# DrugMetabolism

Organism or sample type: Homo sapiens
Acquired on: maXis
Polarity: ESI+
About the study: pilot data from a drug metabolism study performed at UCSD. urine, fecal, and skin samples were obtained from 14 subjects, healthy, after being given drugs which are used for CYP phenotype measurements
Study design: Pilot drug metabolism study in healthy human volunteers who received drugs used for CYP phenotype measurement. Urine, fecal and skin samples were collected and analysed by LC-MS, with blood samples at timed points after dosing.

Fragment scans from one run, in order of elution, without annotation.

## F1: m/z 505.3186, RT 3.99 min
81.0739 / 66, 89.0597 / 97, 101.0596 / 50, 101.0785 / 69, 133.0883 / 94, 138.0906 / 49, 140.0961 / 60, 194.1006 / 53, 274.1552 / 60, 293.1012 / 52, 366.9585 / 53, 374.7424 / 57, 502.3061 / 49, 505.3190 / 999

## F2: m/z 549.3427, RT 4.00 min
127.0739 / 60, 142.9360 / 62, 151.1126 / 55, 177.1116 / 67, 189.1093 / 80, 223.1400 / 55, 233.0712 / 62, 265.1034 / 59, 279.1971 / 55, 385.0127 / 72, 413.2211 / 55, 461.2887 / 57, 547.2719 / 73, 549.3436 / 999

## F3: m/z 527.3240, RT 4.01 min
104.0421 / 506, 117.0936 / 999, 131.0680 / 700, 133.0938 / 636, 159.0308 / 480, 161.1147 / 623, 357.1299 / 467, 371.7260 / 519, 383.2719 / 467, 398.8362 / 687, 464.8886 / 519, 474.9954 / 519, 524.8153 / 506, 525.2982 / 675

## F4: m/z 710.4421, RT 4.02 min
80.9503 / 154, 177.1141 / 102, 253.1536 / 102, 299.1337 / 122, 437.2393 / 102, 465.1060 / 106, 553.0839 / 109, 588.7621 / 109, 623.0166 / 122, 643.9979 / 125, 681.9125 / 157, 687.9327 / 135, 708.4512 / 176, 710.4354 / 999

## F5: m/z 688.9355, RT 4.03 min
87.0834 / 219, 133.0852 / 182, 255.0033 / 198, 318.3617 / 182, 327.1987 / 230, 437.2020 / 278, 446.2572 / 198, 462.3096 / 214, 534.8909 / 182, 592.8583 / 235, 615.3264 / 208, 648.0449 / 182, 685.4360 / 219, 688.9330 / 999

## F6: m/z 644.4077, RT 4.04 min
103.0775 / 142, 156.9877 / 47, 165.1004 / 56, 205.1427 / 108, 351.2336 / 56, 437.2075 / 52, 482.1838 / 58, 490.0648 / 47, 544.9452 / 60, 561.2043 / 91, 562.3235 / 47, 605.2344 / 64, 633.8880 / 56, 644.4044 / 999

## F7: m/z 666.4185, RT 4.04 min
89.0650 / 77, 115.0769 / 53, 203.1288 / 51, 205.1448 / 53, 267.9403 / 53, 437.1843 / 69, 521.9631 / 53, 531.7127 / 51, 622.0300 / 87, 663.4349 / 74, 663.9080 / 60, 664.4269 / 51, 664.4766 / 72, 666.4161 / 999

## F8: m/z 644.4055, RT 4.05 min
89.0601 / 114, 131.1063 / 39, 133.0865 / 116, 149.1081 / 59, 169.1235 / 42, 191.1282 / 89, 203.1844 / 55, 257.1016 / 37, 335.2794 / 52, 347.2092 / 42, 548.3198 / 46, 612.1965 / 46, 642.4251 / 41, 644.4032 / 999

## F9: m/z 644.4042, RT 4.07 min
89.0609 / 126, 117.0561 / 47, 131.0663 / 43, 133.0865 / 52, 147.1031 / 45, 235.1050 / 42, 249.1603 / 41, 289.1782 / 66, 359.2017 / 57, 394.9208 / 41, 395.1783 / 41, 459.0968 / 48, 582.7238 / 51, 644.4053 / 999

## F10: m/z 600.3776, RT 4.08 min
89.0588 / 55, 104.0462 / 36, 145.0843 / 39, 147.0954 / 36, 187.1128 / 36, 198.1369 / 65, 216.1358 / 38, 231.1401 / 36, 370.9099 / 36, 403.2302 / 35, 489.8865 / 36, 596.0535 / 43, 596.8537 / 38, 600.3755 / 999

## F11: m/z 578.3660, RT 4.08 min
89.0599 / 43, 147.0979 / 63, 148.1046 / 34, 167.1426 / 42, 191.1312 / 31, 205.1456 / 33, 227.1541 / 35, 310.2064 / 37, 318.1739 / 36, 376.2334 / 49, 404.7981 / 43, 470.7369 / 40, 545.3228 / 32, 578.3619 / 999

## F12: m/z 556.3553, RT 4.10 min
89.0648 / 46, 101.0597 / 56, 103.0758 / 121, 143.1053 / 45, 147.1000 / 139, 154.1053 / 54, 189.1088 / 51, 216.1382 / 43, 347.2339 / 49, 401.2447 / 42, 521.2734 / 43, 553.3403 / 70, 554.5326 / 52, 556.3527 / 999

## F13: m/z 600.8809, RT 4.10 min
89.0608 / 261, 103.0780 / 207, 176.1178 / 113, 201.1276 / 98, 213.1456 / 89, 238.1546 / 111, 252.1492 / 121, 410.0542 / 94, 459.7632 / 91, 535.3083 / 101, 549.5286 / 103, 597.8490 / 86, 599.3668 / 219, 600.8806 / 999

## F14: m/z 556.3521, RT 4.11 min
103.0750 / 44, 117.0906 / 42, 133.0873 / 140, 172.1112 / 39, 177.1129 / 56, 178.1125 / 45, 215.1502 / 37, 216.1148 / 33, 220.1427 / 35, 227.1583 / 32, 337.2074 / 32, 553.8435 / 36, 554.6957 / 41, 556.3500 / 999

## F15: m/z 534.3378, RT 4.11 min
80.9519 / 39, 89.0621 / 87, 101.0618 / 32, 123.1020 / 32, 147.1020 / 38, 179.1250 / 58, 216.1190 / 42, 359.2519 / 46, 362.3074 / 33, 409.1836 / 38, 476.2592 / 36, 494.1190 / 33, 515.3044 / 47, 534.3350 / 999

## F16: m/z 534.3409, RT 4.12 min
89.0601 / 65, 103.0732 / 52, 133.0671 / 41, 135.0827 / 40, 147.1013 / 58, 179.0778 / 41, 205.1415 / 39, 212.1414 / 37, 227.1257 / 37, 275.1905 / 39, 435.1554 / 55, 491.2829 / 51, 532.3323 / 39, 534.3353 / 999

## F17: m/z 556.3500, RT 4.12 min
103.0760 / 66, 161.1164 / 37, 198.1323 / 49, 203.1736 / 51, 265.2518 / 46, 274.8919 / 37, 309.1651 / 45, 436.4238 / 52, 438.2834 / 40, 442.2236 / 50, 456.7560 / 37, 552.2551 / 43, 554.8332 / 46, 556.3485 / 999

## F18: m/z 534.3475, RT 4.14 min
103.0416 / 694, 103.0808 / 660, 133.0842 / 644, 176.1222 / 796, 179.0988 / 609, 198.1378 / 864, 205.1393 / 626, 217.1507 / 796, 334.6806 / 626, 364.9155 / 830, 389.2020 / 796, 460.4853 / 830, 531.3201 / 897, 531.8391 / 999

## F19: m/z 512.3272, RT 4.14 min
81.0307 / 100, 103.0776 / 237, 145.1007 / 95, 147.1036 / 102, 162.1246 / 92, 165.1028 / 112, 263.9238 / 95, 285.9102 / 87, 315.1387 / 102, 336.3025 / 112, 405.2629 / 90, 410.8919 / 102, 450.8172 / 110, 512.3253 / 999

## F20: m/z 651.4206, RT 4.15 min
83.0504 / 666, 101.0600 / 666, 205.1423 / 853, 229.8936 / 707, 299.1416 / 791, 318.2000 / 999, 324.1220 / 749, 337.2178 / 791, 495.6991 / 812, 604.6822 / 749, 612.0063 / 687, 622.3917 / 749, 645.2006 / 687, 648.9821 / 812

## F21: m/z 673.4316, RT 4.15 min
136.0781 / 72, 141.1004 / 59, 145.0812 / 65, 177.1179 / 63, 210.1651 / 76, 230.1022 / 85, 239.8950 / 85, 281.1693 / 59, 300.6986 / 78, 415.2815 / 63, 493.2164 / 67, 605.0092 / 61, 652.9105 / 81, 673.4293 / 999

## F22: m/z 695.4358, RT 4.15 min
83.0207 / 156, 103.0770 / 107, 106.9491 / 136, 151.0902 / 146, 161.1197 / 94, 175.1296 / 97, 178.1211 / 104, 191.1239 / 107, 231.1201 / 117, 437.2018 / 110, 499.8801 / 110, 652.4196 / 136, 693.4290 / 140, 695.4301 / 999

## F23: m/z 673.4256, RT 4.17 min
87.0444 / 53, 90.0590 / 80, 147.1002 / 61, 219.1537 / 53, 269.1730 / 55, 304.1878 / 53, 338.9618 / 56, 344.2275 / 52, 366.8700 / 50, 399.2043 / 66, 487.2703 / 53, 522.8293 / 67, 571.1116 / 50, 673.4233 / 999

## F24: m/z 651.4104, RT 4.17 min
89.0611 / 152, 133.0915 / 83, 147.1026 / 90, 181.1128 / 61, 213.1290 / 72, 403.1739 / 51, 421.2784 / 55, 462.2828 / 58, 550.6024 / 80, 614.1575 / 51, 616.3689 / 55, 648.9393 / 56, 649.1616 / 53, 651.4123 / 999

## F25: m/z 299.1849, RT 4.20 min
188.9162 / 94, 241.1230 / 74, 253.1772 / 145, 254.1811 / 51, 257.0384 / 47, 297.2086 / 68, 299.1829 / 999

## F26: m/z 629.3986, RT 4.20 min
89.0631 / 43, 90.0630 / 50, 101.0588 / 42, 133.0893 / 40, 176.1269 / 50, 189.1148 / 57, 255.8847 / 48, 315.1748 / 46, 374.9045 / 37, 554.0117 / 54, 563.0485 / 42, 591.0211 / 39, 627.3828 / 51, 629.3975 / 999

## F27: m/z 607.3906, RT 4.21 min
103.0735 / 33, 104.0799 / 39, 117.0565 / 37, 147.1000 / 113, 187.1209 / 43, 249.1723 / 36, 292.8804 / 36, 355.1263 / 36, 485.1900 / 42, 547.1685 / 35, 580.1364 / 34, 604.3876 / 35, 605.3766 / 34, 607.3856 / 999

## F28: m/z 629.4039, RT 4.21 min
99.9864 / 73, 133.0857 / 64, 191.1270 / 80, 205.1479 / 80, 227.1822 / 59, 260.1621 / 78, 278.1907 / 90, 313.1544 / 57, 405.1552 / 57, 411.1264 / 59, 435.3040 / 67, 537.1671 / 59, 593.8641 / 74, 629.3957 / 999

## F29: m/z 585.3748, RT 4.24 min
89.0605 / 82, 133.0896 / 168, 194.1058 / 78, 217.0857 / 96, 299.1474 / 94, 300.1415 / 74, 391.2267 / 76, 422.7874 / 76, 444.7706 / 74, 484.4741 / 96, 505.2756 / 70, 578.3157 / 76, 582.3282 / 102, 585.3687 / 999

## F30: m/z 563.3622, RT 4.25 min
96.0944 / 67, 103.0749 / 141, 218.1242 / 70, 246.1351 / 63, 252.1573 / 67, 291.1992 / 61, 312.8499 / 61, 321.2047 / 61, 366.6969 / 78, 376.2601 / 68, 378.2451 / 67, 527.2786 / 63, 560.3285 / 89, 563.3611 / 999

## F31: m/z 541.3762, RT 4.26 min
103.0750 / 616, 117.0529 / 476, 161.0885 / 511, 173.0980 / 442, 176.1242 / 767, 200.9513 / 639, 216.9676 / 604, 232.1105 / 430, 485.2119 / 511, 497.2050 / 523, 520.3106 / 500, 529.7579 / 511, 539.2438 / 476, 539.3314 / 999

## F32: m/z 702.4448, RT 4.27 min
89.0633 / 88, 133.0864 / 105, 147.1021 / 138, 205.1335 / 75, 235.1549 / 97, 245.1525 / 79, 354.0838 / 84, 438.7712 / 86, 511.8826 / 88, 623.0130 / 68, 644.0101 / 550, 645.0167 / 82, 662.8517 / 70, 702.4386 / 999

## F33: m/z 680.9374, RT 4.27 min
172.1124 / 764, 191.1239 / 458, 219.1092 / 470, 226.1337 / 553, 267.1657 / 435, 303.7688 / 506, 304.1560 / 506, 369.1199 / 458, 434.0573 / 435, 467.0276 / 470, 517.7206 / 517, 541.9302 / 435, 667.4200 / 494, 679.4173 / 999

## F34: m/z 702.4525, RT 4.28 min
103.0769 / 86, 133.0889 / 92, 189.1488 / 73, 256.1326 / 79, 445.1667 / 77, 456.9655 / 75, 542.0661 / 86, 547.2853 / 108, 556.2184 / 70, 579.3815 / 84, 625.4822 / 66, 671.0364 / 81, 681.2844 / 73, 702.4432 / 999

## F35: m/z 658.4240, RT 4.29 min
104.0802 / 562, 121.0838 / 562, 147.1042 / 999, 177.1141 / 530, 181.1320 / 749, 212.1476 / 655, 213.0834 / 671, 293.9471 / 546, 453.6573 / 577, 542.3575 / 530, 560.3864 / 546, 602.0676 / 749, 622.8681 / 577, 655.9221 / 562

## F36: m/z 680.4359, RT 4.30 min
103.0765 / 42, 133.0870 / 56, 135.0029 / 64, 143.1107 / 45, 147.0977 / 50, 265.1663 / 51, 279.1854 / 51, 307.2050 / 51, 516.8302 / 56, 531.9475 / 58, 582.1240 / 45, 605.8329 / 59, 678.4496 / 51, 680.4265 / 999

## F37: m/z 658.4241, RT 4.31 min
89.0595 / 166, 131.0699 / 84, 147.1002 / 105, 172.0879 / 88, 227.1556 / 96, 317.2073 / 90, 341.2338 / 84, 371.2650 / 88, 399.2629 / 84, 460.8484 / 92, 651.5880 / 96, 655.9105 / 86, 656.4318 / 111, 658.4177 / 999

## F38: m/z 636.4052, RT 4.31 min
101.0589 / 104, 129.0891 / 120, 183.0405 / 107, 395.0574 / 120, 418.8169 / 123, 450.9221 / 114, 464.7926 / 136, 524.0140 / 130, 565.0043 / 107, 583.3068 / 159, 592.8044 / 107, 633.3892 / 198, 633.9309 / 165, 636.4005 / 999

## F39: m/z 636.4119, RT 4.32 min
103.0769 / 493, 147.1011 / 493, 172.1044 / 480, 176.1251 / 999, 195.1116 / 649, 205.1456 / 480, 219.1509 / 545, 334.2167 / 662, 390.2115 / 558, 568.6613 / 753, 571.2321 / 558, 606.8024 / 649, 607.3967 / 584, 625.4296 / 480

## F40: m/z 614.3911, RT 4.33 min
103.0781 / 177, 132.9855 / 86, 136.0462 / 81, 190.9580 / 74, 194.1245 / 96, 205.1353 / 121, 245.1855 / 150, 303.1492 / 125, 341.2263 / 79, 533.8937 / 79, 583.3444 / 79, 598.2485 / 76, 610.8629 / 101, 614.3951 / 999

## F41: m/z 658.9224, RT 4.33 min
103.0715 / 96, 133.0860 / 104, 158.0991 / 73, 219.1593 / 131, 262.1038 / 75, 268.9205 / 104, 365.1422 / 77, 461.0869 / 77, 480.8170 / 81, 547.7874 / 73, 616.1749 / 73, 656.0715 / 77, 657.0295 / 71, 658.9197 / 999

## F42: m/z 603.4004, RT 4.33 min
89.0610 / 114, 103.0749 / 188, 145.1259 / 154, 175.1324 / 120, 194.1168 / 160, 209.1360 / 135, 450.8459 / 111, 469.1370 / 126, 579.3243 / 111, 599.8644 / 151, 600.3743 / 999, 600.8846 / 224, 601.3834 / 227, 601.8763 / 148

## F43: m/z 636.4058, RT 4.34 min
101.0944 / 81, 187.1130 / 85, 195.1336 / 63, 200.1256 / 70, 273.1565 / 96, 275.1610 / 79, 335.1826 / 70, 373.2169 / 70, 408.7483 / 59, 530.8450 / 90, 539.3521 / 72, 596.9838 / 63, 600.3698 / 81, 636.4031 / 999

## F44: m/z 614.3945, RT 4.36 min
89.0582 / 97, 101.0971 / 47, 103.0757 / 64, 161.1190 / 76, 177.1150 / 45, 446.1736 / 44, 472.6955 / 51, 493.7409 / 48, 557.2996 / 49, 578.8752 / 51, 584.3914 / 69, 593.8483 / 44, 599.2421 / 68, 614.3940 / 999

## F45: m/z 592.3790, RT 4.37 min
101.0611 / 68, 103.0779 / 113, 132.0982 / 76, 133.0863 / 70, 143.1051 / 122, 162.0214 / 76, 289.1685 / 70, 295.8424 / 74, 497.2062 / 86, 532.8113 / 77, 535.4061 / 79, 581.3596 / 74, 589.3724 / 130, 592.3776 / 999

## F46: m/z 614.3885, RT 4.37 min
99.0797 / 94, 101.0846 / 81, 147.1017 / 149, 148.1146 / 70, 172.0902 / 74, 189.1488 / 104, 194.1255 / 68, 210.9074 / 81, 324.2254 / 87, 469.2631 / 79, 493.2421 / 87, 553.0709 / 77, 580.0856 / 75, 614.3912 / 999

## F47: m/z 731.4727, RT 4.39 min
177.1134 / 85, 191.1347 / 151, 258.9653 / 85, 264.9166 / 74, 267.0389 / 133, 360.0439 / 80, 493.2853 / 88, 495.1279 / 74, 540.9984 / 74, 617.4308 / 85, 624.9238 / 98, 698.9731 / 85, 709.8713 / 85, 731.4733 / 999

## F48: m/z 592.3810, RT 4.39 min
83.0250 / 641, 117.0906 / 773, 141.0983 / 622, 145.1229 / 679, 147.1014 / 641, 164.1144 / 660, 177.1136 / 943, 230.1477 / 641, 243.1641 / 980, 357.1496 / 641, 475.2403 / 622, 517.2706 / 735, 539.9834 / 999, 590.3867 / 679

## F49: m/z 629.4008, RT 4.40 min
101.0644 / 72, 123.0900 / 52, 133.0848 / 129, 209.1039 / 60, 216.1122 / 60, 267.1815 / 51, 270.9033 / 66, 476.9650 / 49, 488.2782 / 52, 507.3666 / 63, 516.1044 / 49, 549.8958 / 49, 594.8971 / 55, 629.3962 / 999

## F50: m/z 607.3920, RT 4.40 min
87.0810 / 69, 89.0603 / 127, 135.1234 / 79, 208.1347 / 83, 216.1346 / 79, 220.1544 / 106, 278.1095 / 79, 370.8713 / 71, 500.0116 / 94, 549.3405 / 83, 588.6835 / 79, 604.9125 / 119, 605.3600 / 81, 607.3840 / 999

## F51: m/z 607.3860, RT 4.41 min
102.0674 / 66, 145.1217 / 144, 163.1260 / 58, 165.1027 / 74, 189.1014 / 80, 210.1162 / 88, 299.1455 / 58, 317.2065 / 110, 346.1673 / 72, 422.7014 / 62, 511.2715 / 70, 586.6913 / 84, 605.3845 / 58, 607.3840 / 999

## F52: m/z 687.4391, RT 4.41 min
85.0661 / 118, 101.0568 / 118, 117.0943 / 176, 129.0930 / 144, 187.1066 / 111, 308.8476 / 127, 468.9212 / 118, 505.2921 / 121, 588.6884 / 140, 598.1877 / 111, 604.9346 / 111, 610.1916 / 111, 685.9039 / 121, 687.4466 / 999

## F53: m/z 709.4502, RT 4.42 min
89.0608 / 168, 91.0592 / 136, 103.0742 / 126, 131.0733 / 110, 133.0803 / 181, 194.1013 / 162, 237.1808 / 123, 263.2418 / 116, 347.7006 / 110, 369.2285 / 113, 570.8389 / 120, 607.1320 / 113, 653.3185 / 116, 709.4446 / 999

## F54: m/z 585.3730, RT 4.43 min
89.0609 / 59, 101.0981 / 44, 145.0872 / 92, 246.1512 / 65, 259.1750 / 51, 260.1571 / 47, 297.1189 / 45, 299.1839 / 71, 320.8279 / 49, 463.2216 / 46, 515.2579 / 53, 574.8963 / 49, 583.3529 / 58, 585.3707 / 999

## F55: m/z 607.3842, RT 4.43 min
89.0603 / 81, 101.0637 / 77, 133.0818 / 77, 203.1623 / 87, 249.1795 / 77, 325.0854 / 96, 371.1630 / 121, 398.9062 / 75, 433.2382 / 77, 577.3198 / 77, 585.5790 / 89, 597.3970 / 89, 605.3016 / 92, 607.3868 / 999

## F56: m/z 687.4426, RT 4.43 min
145.1269 / 72, 165.1013 / 84, 219.1589 / 70, 295.2135 / 80, 353.3004 / 70, 407.2521 / 76, 424.8956 / 66, 509.2281 / 68, 563.3289 / 66, 643.0283 / 114, 652.4046 / 110, 660.3735 / 100, 683.7669 / 82, 687.4373 / 999

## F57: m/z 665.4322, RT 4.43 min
103.0783 / 220, 133.0827 / 78, 134.0684 / 76, 159.1027 / 85, 170.9894 / 83, 194.1180 / 73, 205.1416 / 119, 234.1674 / 73, 402.8090 / 71, 505.1285 / 76, 514.7887 / 90, 660.1670 / 85, 663.3996 / 161, 665.4271 / 999

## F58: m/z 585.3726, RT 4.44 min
89.0623 / 182, 115.0775 / 57, 289.0818 / 85, 296.1880 / 62, 297.1890 / 64, 315.0207 / 73, 324.2273 / 85, 461.0275 / 78, 485.7247 / 59, 510.2723 / 62, 564.0433 / 83, 582.3970 / 92, 583.3557 / 59, 585.3724 / 999

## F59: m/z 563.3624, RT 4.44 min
133.0848 / 231, 186.1237 / 135, 203.1251 / 146, 218.8664 / 139, 229.1448 / 121, 254.1697 / 114, 265.1552 / 117, 291.9076 / 117, 440.8011 / 114, 475.2248 / 188, 496.4855 / 139, 505.1983 / 153, 560.8587 / 117, 563.3636 / 999

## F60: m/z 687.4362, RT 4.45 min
147.1061 / 135, 149.1018 / 165, 169.1161 / 96, 191.1170 / 94, 226.9278 / 107, 261.2278 / 160, 310.1845 / 107, 361.1024 / 94, 398.2283 / 135, 398.2857 / 146, 519.3315 / 118, 565.9984 / 96, 685.4398 / 96, 687.4464 / 999
